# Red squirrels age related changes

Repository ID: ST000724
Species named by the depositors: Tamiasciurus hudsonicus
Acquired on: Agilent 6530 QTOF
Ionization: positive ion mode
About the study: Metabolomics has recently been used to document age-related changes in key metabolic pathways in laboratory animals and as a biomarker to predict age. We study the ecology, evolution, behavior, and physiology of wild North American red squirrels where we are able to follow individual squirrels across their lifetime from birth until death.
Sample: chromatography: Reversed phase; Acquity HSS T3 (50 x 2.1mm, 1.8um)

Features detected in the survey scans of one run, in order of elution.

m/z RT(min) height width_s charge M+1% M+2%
647.434 23.07 3.5e3 2 - - -
336.325 23.07 3.5e3 3 - - -
581.901 23.07 3.4e3 3 - - -
666.399 23.07 3.1e3 4 - - -
644.415 23.08 1.9e4 5 - - -
540.360 23.08 1.1e4 3 2 51 -
297.243 23.08 1.1e4 5 1 22 -
269.247 23.08 1.0e4 3 - - -
601.491 23.08 7.2e3 5 - - -
635.460 23.08 6.1e3 3 - - -
518.848 23.08 6.1e3 3 - - -
537.413 23.08 5.2e3 3 - - -
101.965 23.08 5.1e3 7 - - -
810.535 23.08 4.9e3 6 - - -
550.404 23.08 3.6e3 5 - - -
515.864 23.08 3.4e3 2 - - -
538.404 23.08 3.2e3 4 - - -
496.338 23.09 1.4e4 3 - - -
522.410 23.09 6.0e3 11 - - -
969.674 23.09 5.8e3 3 1 50 -
315.253 23.09 5.3e3 5 - - -
496.836 23.09 4.1e3 2 - - -
477.391 23.09 3.4e3 4 - - -
882.611 23.09 4.4e3 2 - - -
840.602 23.09 4.0e3 2 - - -
926.647 23.09 3.1e3 4 - - -
475.241 23.10 1.3e4 3 - - -
419.747 23.10 1.3e4 2 - - -
420.244 23.10 1.2e4 2 2 49 -
235.632 23.10 1.1e4 2 - - -
416.280 23.10 6.0e3 5 - - -
793.566 23.10 4.4e3 4 - - -
491.211 23.10 3.5e3 3 - - -
708.000 23.11 1.1e4 5 - - -
343.264 23.11 6.2e3 3 - - -
494.364 23.11 5.8e3 4 - - -
749.537 23.11 3.3e3 4 1 45 -
788.564 23.12 1.5e4 7 1 37 -
627.397 23.12 1.3e4 5 - - -
597.908 23.12 7.4e3 5 - - -
